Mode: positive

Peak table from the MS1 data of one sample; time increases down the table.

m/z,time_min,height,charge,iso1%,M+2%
417.251,13.58,1.4e1,-,-,-
340.370,13.58,9.1e0,-,-,-
435.252,13.58,7.1e0,-,-,-
448.266,13.59,3.9e1,1,18,-
101.074,13.59,2.0e1,-,-,-
541.194,13.60,5.2e1,-,-,-
271.106,13.60,2.4e1,-,-,-
290.613,13.61,3.5e1,-,-,-
965.555,13.61,2.9e1,-,-,-
271.096,13.61,2.5e1,-,-,-
114.020,13.61,8.5e0,-,-,-
115.966,13.62,2.8e1,-,-,-
182.966,13.62,2.8e1,-,-,-
639.124,13.62,2.3e1,-,-,-
506.255,13.62,1.9e1,-,-,-
408.385,13.62,1.0e1,-,-,-
640.108,13.62,8.1e0,-,-,-
243.889,13.63,4.3e1,-,-,-
536.191,13.63,2.7e1,-,-,-
304.986,13.64,2.4e1,-,-,-
241.893,13.64,2.4e1,-,-,-
117.963,13.64,1.1e1,-,-,-
112.962,13.64,8.4e0,-,-,-
417.241,13.65,1.5e1,-,-,-
128.957,13.65,9.1e0,-,-,-
687.146,13.65,8.8e0,-,-,-
184.988,13.66,5.5e1,-,-,-
113.015,13.66,2.8e1,-,-,-
100.013,13.66,2.0e1,-,-,-
291.887,13.67,8.6e0,-,-,-
101.507,13.67,1.3e1,-,-,-
422.378,13.67,9.1e0,-,-,-
142.989,13.69,1.8e1,-,-,-
443.343,13.69,1.5e1,-,-,-
140.960,13.69,9.3e0,-,-,-
711.201,13.69,9.1e0,-,-,-
100.960,13.69,9.1e0,-,-,-
112.519,13.70,3.2e1,-,-,-
186.981,13.70,3.2e1,-,-,-
223.992,13.70,2.4e1,-,-,-
270.599,13.70,1.7e1,-,-,-
966.567,13.70,1.4e1,-,-,-
536.203,13.71,1.9e1,-,-,-
528.349,13.72,1.2e1,-,-,-
142.994,13.72,1.4e1,-,-,-
140.956,13.72,9.4e0,-,-,-
552.560,13.72,8.1e0,-,-,-
243.893,13.73,3.3e1,-,-,-
114.017,13.73,1.0e1,-,-,-
140.999,13.75,3.6e1,-,-,-
115.967,13.75,3.2e1,-,-,-
141.958,13.75,2.8e1,-,-,-
338.287,13.75,8.1e0,-,-,-
466.273,13.76,3.7e1,-,-,-
399.325,13.76,1.3e1,-,-,-
158.965,13.77,2.5e1,-,-,-
117.960,13.78,1.1e1,-,-,-
141.975,13.78,5.9e1,-,-,-
290.614,13.78,2.9e1,-,-,-
483.281,13.79,4.8e1,-,-,-
448.263,13.79,3.3e1,-,-,-
578.197,13.79,1.2e1,-,-,-
182.971,13.80,3.7e1,-,-,-
526.416,13.80,1.3e1,-,-,-
117.966,13.80,1.3e1,-,-,-
775.610,13.80,8.1e0,-,-,-
505.269,13.81,5.2e1,-,-,-
540.210,13.81,2.8e1,-,-,-
101.074,13.81,2.5e1,-,-,-
300.973,13.81,1.5e1,-,-,-
270.605,13.81,1.2e1,-,-,-
594.614,13.81,8.1e0,-,-,-
243.888,13.82,4.6e1,-,-,-
186.983,13.83,3.4e1,-,-,-
101.012,13.83,1.1e1,-,-,-
158.961,13.84,1.8e1,-,-,-
241.889,13.85,2.9e1,-,-,-
284.914,13.85,1.9e1,-,-,-
584.474,13.85,9.1e0,-,-,-
594.614,13.85,8.1e0,-,-,-
114.022,13.86,1.0e1,-,-,-
302.984,13.87,3.0e1,-,-,-
113.967,13.87,1.9e1,-,-,-
408.367,13.87,1.7e1,-,-,-
774.582,13.87,8.1e0,-,-,-
554.572,13.87,8.1e0,-,-,-
140.996,13.88,3.9e1,-,-,-
429.327,13.88,1.7e1,-,-,-
102.512,13.88,1.0e1,-,-,-
125.973,13.88,9.8e0,-,-,-
112.518,13.89,3.1e1,-,-,-
245.889,13.89,2.0e1,-,-,-
100.956,13.89,9.1e0,-,-,-
746.574,13.89,2.1e1,-,-,-
604.576,13.89,9.1e0,-,-,-
636.651,13.90,8.1e0,-,-,-
114.018,13.91,1.0e1,-,-,-
620.614,13.93,8.1e0,-,-,-
580.584,13.94,8.1e0,-,-,-
158.970,13.95,2.3e1,-,-,-
491.172,13.95,9.1e0,-,-,-
145.956,13.97,2.7e1,-,-,-
274.864,13.97,8.1e0,-,-,-
145.962,13.98,3.1e1,-,-,-
117.962,13.98,1.5e1,-,-,-
186.981,14.00,4.1e1,-,-,-
337.283,14.00,1.2e1,-,-,-
790.614,14.01,1.1e1,-,-,-
422.398,14.01,9.8e0,-,-,-
102.094,14.01,8.1e0,-,-,-
243.891,14.02,5.2e1,-,-,-
582.591,14.02,1.1e1,-,-,-
702.540,14.03,1.1e1,-,-,-
380.343,14.05,1.1e1,-,-,-
286.917,14.05,9.1e0,-,-,-
538.545,14.05,1.1e1,-,-,-
138.979,14.06,1.9e1,-,-,-
113.963,14.07,2.1e1,-,-,-
117.965,14.07,1.6e1,-,-,-
156.993,14.08,1.6e1,-,-,-
142.992,14.09,2.4e1,-,-,-
751.510,14.11,1.1e1,-,-,-
408.364,14.12,9.8e0,-,-,-
606.600,14.12,8.1e0,-,-,-
165.991,14.13,2.5e1,-,-,-
241.891,14.13,2.3e1,-,-,-
380.335,14.13,1.0e1,-,-,-
618.581,14.14,1.0e1,-,-,-
149.021,14.14,8.1e0,-,-,-
571.477,14.14,7.1e0,-,-,-
145.960,14.15,3.1e1,-,-,-
186.987,14.15,2.8e1,-,-,-
182.964,14.16,3.6e1,-,-,-
178.993,14.16,1.0e1,-,-,-
100.013,14.16,2.1e1,-,-,-
256.925,14.16,1.7e1,-,-,-
438.405,14.16,9.1e0,-,-,-
609.614,14.16,8.1e0,-,-,-
111.978,14.16,8.0e0,-,-,-
279.241,14.17,3.1e1,-,-,-
223.991,14.17,1.9e1,-,-,-
138.980,14.17,1.2e1,-,-,-
100.956,14.17,1.1e1,-,-,-
158.963,14.19,1.8e1,-,-,-
702.531,14.19,1.0e1,-,-,-
241.893,14.20,1.8e1,-,-,-
284.917,14.22,2.0e1,-,-,-
160.987,14.22,8.1e0,-,-,-
186.980,14.22,3.8e1,-,-,-
117.960,14.22,1.0e1,-,-,-
622.612,14.23,1.0e1,-,-,-
113.967,14.24,1.6e1,-,-,-
182.192,14.24,1.1e1,-,-,-
578.573,14.24,1.0e1,-,-,-
183.963,14.24,7.3e0,-,-,-
101.509,14.26,2.3e1,-,-,-
125.975,14.26,8.1e0,-,-,-
624.661,14.27,8.1e0,-,-,-
115.970,14.27,3.2e1,-,-,-
137.967,14.27,1.4e1,-,-,-
564.563,14.27,1.2e1,-,-,-
630.599,14.27,9.1e0,-,-,-
186.987,14.28,3.2e1,-,-,-
546.496,14.28,1.0e1,-,-,-
223.992,14.29,2.5e1,-,-,-
570.483,14.29,1.2e1,-,-,-
243.888,14.30,5.6e1,-,-,-
165.993,14.30,2.5e1,-,-,-
113.968,14.30,1.5e1,-,-,-
380.328,14.30,9.5e0,-,-,-
452.426,14.31,1.5e1,-,-,-
182.198,14.31,1.3e1,-,-,-
100.958,14.31,1.2e1,-,-,-
536.524,14.31,1.0e1,-,-,-
117.965,14.32,1.3e1,-,-,-
550.539,14.32,1.3e1,-,-,-
648.635,14.32,1.1e1,-,-,-
622.634,14.35,1.5e1,-,-,-
520.495,14.35,1.2e1,-,-,-
114.020,14.35,1.0e1,-,-,-
146.989,14.35,9.1e0,-,-,-
101.073,14.36,2.9e1,-,-,-
256.919,14.36,1.5e1,-,-,-
618.608,14.36,1.2e1,-,-,-
100.964,14.36,9.1e0,-,-,-
182.964,14.37,3.4e1,-,-,-
141.959,14.37,2.6e1,-,-,-
142.991,14.37,2.2e1,-,-,-
562.527,14.37,1.2e1,-,-,-
117.959,14.37,1.1e1,-,-,-
604.594,14.38,1.3e1,-,-,-
620.623,14.38,1.1e1,-,-,-
662.667,14.39,8.1e0,-,-,-
243.890,14.40,5.8e1,1,26,-
182.968,14.40,3.8e1,-,-,-
443.344,14.40,1.6e1,-,-,-
178.992,14.40,9.1e0,-,-,-
594.606,14.41,1.4e1,-,-,-
100.016,14.42,2.3e1,-,-,-
144.983,14.42,1.7e1,-,-,-
608.596,14.43,1.7e1,-,-,-
113.967,14.43,1.3e1,-,-,-
186.984,14.43,3.8e1,-,-,-
165.995,14.43,2.1e1,-,-,-
138.978,14.43,1.7e1,-,-,-
100.959,14.44,8.7e0,-,-,-
101.507,14.45,1.6e1,-,-,-
482.464,14.45,1.6e1,-,-,-
522.513,14.45,1.5e1,-,-,-
115.968,14.46,2.9e1,-,-,-
223.993,14.47,2.5e1,-,-,-
117.963,14.47,1.2e1,-,-,-
516.468,14.47,1.2e1,-,-,-
564.554,14.48,1.4e1,-,-,-
137.971,14.48,1.3e1,-,-,-
554.572,14.48,1.0e1,-,-,-
245.884,14.49,3.4e1,-,-,-
182.195,14.49,1.0e1,-,-,-
146.987,14.49,9.1e0,-,-,-
182.964,14.49,3.1e1,-,-,-
466.432,14.49,1.8e1,-,-,-
576.549,14.49,1.4e1,-,-,-
660.643,14.49,1.2e1,-,-,-
100.013,14.50,2.0e1,-,-,-
618.596,14.50,1.6e1,-,-,-
532.507,14.50,9.1e0,-,-,-
551.539,14.50,8.1e0,-,-,-
144.988,14.51,1.7e1,-,-,-
588.571,14.51,1.5e1,-,-,-
619.616,14.51,9.1e0,-,-,-
518.480,14.52,1.8e1,-,-,-
566.575,14.52,1.4e1,-,-,-
629.605,14.52,9.1e0,-,-,-
256.915,14.53,1.5e1,-,-,-
498.524,14.53,9.1e0,-,-,-
101.011,14.54,1.5e1,-,-,-
555.566,14.54,9.1e0,-,-,-
182.969,14.54,4.5e1,-,-,-
113.967,14.54,2.1e1,-,-,-
636.661,14.54,1.2e1,-,-,-
141.982,14.55,6.0e1,-,-,-
112.521,14.55,4.0e1,-,-,-
338.350,14.55,1.4e1,-,-,-
138.981,14.55,1.4e1,-,-,-
312.269,14.55,9.1e0,-,-,-
271.093,14.56,1.7e1,-,-,-
546.493,14.56,1.1e1,-,-,-
562.552,14.57,1.6e1,-,-,-
188.981,14.57,1.1e1,-,-,-
483.274,14.58,1.9e1,-,-,-
496.482,14.58,1.5e1,-,-,-
521.486,14.58,8.1e0,-,-,-
145.959,14.59,3.2e1,-,-,-
290.607,14.59,1.4e1,-,-,-
243.890,14.60,6.1e1,-,-,-
608.618,14.60,1.9e1,-,-,-
286.909,14.60,1.2e1,-,-,-
658.629,14.60,9.1e0,-,-,-
256.917,14.60,1.1e1,-,-,-
674.658,14.60,1.0e1,-,-,-
286.917,14.61,1.5e1,-,-,-
454.440,14.61,1.2e1,-,-,-
537.191,14.61,1.1e1,-,-,-
478.443,14.61,1.0e1,-,-,-
647.653,14.61,9.1e0,-,-,-
541.196,14.62,3.0e1,-,-,-
245.888,14.62,2.6e1,-,-,-
634.630,14.62,2.1e1,-,-,-
540.188,14.62,1.8e1,-,-,-
685.125,14.62,1.6e1,-,-,-
256.268,14.63,3.9e1,-,-,-
630.593,14.63,1.1e1,-,-,-
577.555,14.63,1.0e1,-,-,-
137.973,14.63,9.1e0,-,-,-
467.432,14.63,8.1e0,-,-,-
140.997,14.64,5.0e1,-,-,-
271.103,14.64,3.0e1,-,-,-
115.967,14.64,2.7e1,-,-,-
522.512,14.64,1.5e1,-,-,-
538.537,14.64,1.4e1,-,-,-
622.644,14.64,1.4e1,-,-,-
540.560,14.64,1.3e1,-,-,-
468.393,14.64,1.3e1,-,-,-
508.497,14.65,1.8e1,-,-,-
648.641,14.65,1.1e1,-,-,-
532.499,14.65,1.7e1,-,-,-
302.983,14.65,1.7e1,-,-,-
114.017,14.65,1.1e1,-,-,-
579.583,14.65,1.0e1,-,-,-
270.099,14.66,4.1e1,-,-,-
578.564,14.66,2.1e1,-,-,-
312.260,14.66,1.5e1,-,-,-
313.911,14.66,1.3e1,-,-,-
290.613,14.69,2.1e1,-,-,-
142.990,14.69,1.8e1,-,-,-
641.116,14.69,1.4e1,-,-,-
640.142,14.69,1.3e1,-,-,-
546.503,14.70,2.2e1,-,-,-
241.887,14.70,1.8e1,-,-,-
549.518,14.70,1.0e1,-,-,-
504.466,14.71,1.8e1,-,-,-
556.487,14.71,1.4e1,-,-,-
433.239,14.71,1.2e1,-,-,-
509.495,14.71,1.0e1,-,-,-
144.991,14.71,1.6e1,-,-,-
101.013,14.71,1.3e1,-,-,-
965.558,14.71,9.1e0,-,-,-
110.021,14.72,1.8e1,-,-,-
568.583,14.72,1.7e1,-,-,-
158.968,14.72,9.9e0,-,-,-
600.564,14.72,9.4e0,-,-,-
115.964,14.73,2.2e1,-,-,-
509.515,14.73,7.4e0,-,-,-
114.015,14.74,1.6e1,-,-,-
302.987,14.74,1.1e1,-,-,-
678.721,14.74,9.1e0,-,-,-
245.883,14.75,3.4e1,-,-,-
526.447,14.75,8.9e0,-,-,-
466.270,14.76,4.8e1,-,-,-
602.565,14.76,1.7e1,-,-,-
433.245,14.76,1.5e1,-,-,-
636.651,14.76,2.0e1,-,-,-
548.540,14.76,1.7e1,-,-,-
537.523,14.76,1.2e1,-,-,-
533.496,14.76,1.0e1,-,-,-
336.322,14.76,8.1e0,-,-,-
186.983,14.77,3.6e1,-,-,-
185.990,14.77,1.0e1,-,-,-
270.101,14.78,5.2e1,2,29,-
467.270,14.78,1.8e1,-,-,-
630.595,14.78,1.7e1,-,-,-
642.562,14.78,1.4e1,-,-,-
101.963,14.78,8.1e0,-,-,-
140.999,14.79,5.3e1,-,-,-
145.960,14.79,3.2e1,-,-,-
482.469,14.79,2.5e1,-,-,-
634.625,14.79,2.3e1,-,-,-
540.438,14.79,1.3e1,-,-,-
664.664,14.79,1.2e1,-,-,-
113.966,14.79,1.2e1,-,-,-
543.205,14.79,8.7e0,-,-,-
518.486,14.80,1.9e1,-,-,-
478.450,14.80,1.6e1,-,-,-
542.200,14.80,1.2e1,-,-,-
530.489,14.80,1.2e1,-,-,-
539.204,14.81,5.9e1,-,-,-
624.647,14.81,2.5e1,-,-,-
523.512,14.81,1.9e1,-,-,-
335.284,14.81,8.1e0,-,-,-
506.477,14.82,2.8e1,-,-,-
576.546,14.82,2.3e1,-,-,-
492.464,14.82,2.2e1,-,-,-
302.977,14.82,1.5e1,-,-,-
103.957,14.82,1.0e1,-,-,-
541.205,14.82,3.8e1,-,-,-
506.266,14.82,2.2e1,-,-,-
646.635,14.82,2.0e1,-,-,-
141.962,14.83,2.0e1,-,-,-
688.676,14.83,1.0e1,-,-,-
604.585,14.84,2.5e1,-,-,-
580.593,14.84,2.4e1,-,-,-
481.461,14.84,1.2e1,-,-,-
291.611,14.84,1.1e1,-,-,-
183.970,14.84,1.0e1,-,-,-
552.549,14.85,2.4e1,-,-,-
548.521,14.85,2.3e1,1,44,-
660.659,14.85,1.6e1,-,-,-
156.998,14.85,1.2e1,-,-,-
467.279,14.86,3.3e1,-,-,-
522.506,14.86,3.1e1,-,-,-
482.483,14.86,2.6e1,-,-,-
550.550,14.86,2.6e1,-,-,-
582.604,14.86,2.6e1,-,-,-
138.981,14.86,1.8e1,-,-,-
100.961,14.86,1.5e1,-,-,-
495.476,14.86,1.0e1,-,-,-
684.658,14.86,1.0e1,-,-,-
560.524,14.87,1.8e1,-,-,-
592.590,14.87,2.7e1,-,-,-
602.573,14.87,2.0e1,-,-,-
422.387,14.87,1.3e1,-,-,-
282.284,14.88,5.0e1,-,-,-
563.545,14.88,2.1e1,-,-,-
490.451,14.88,1.3e1,-,-,-
154.970,14.88,8.8e0,-,-,-
483.273,14.89,1.9e1,-,-,-
286.918,14.89,1.9e1,-,-,-
690.708,14.89,1.3e1,-,-,-
312.270,14.89,1.1e1,-,-,-
486.502,14.89,8.1e0,-,-,-
245.887,14.90,5.0e1,-,-,-
644.624,14.90,2.3e1,-,-,-
165.989,14.90,2.2e1,-,-,-
648.660,14.90,2.1e1,-,-,-
565.550,14.90,1.4e1,-,-,-
581.588,14.90,1.1e1,-,-,-
518.479,14.91,2.6e1,-,-,-
562.534,14.91,2.4e1,-,-,-
574.527,14.91,1.9e1,-,-,-
528.554,14.91,1.0e1,-,-,-
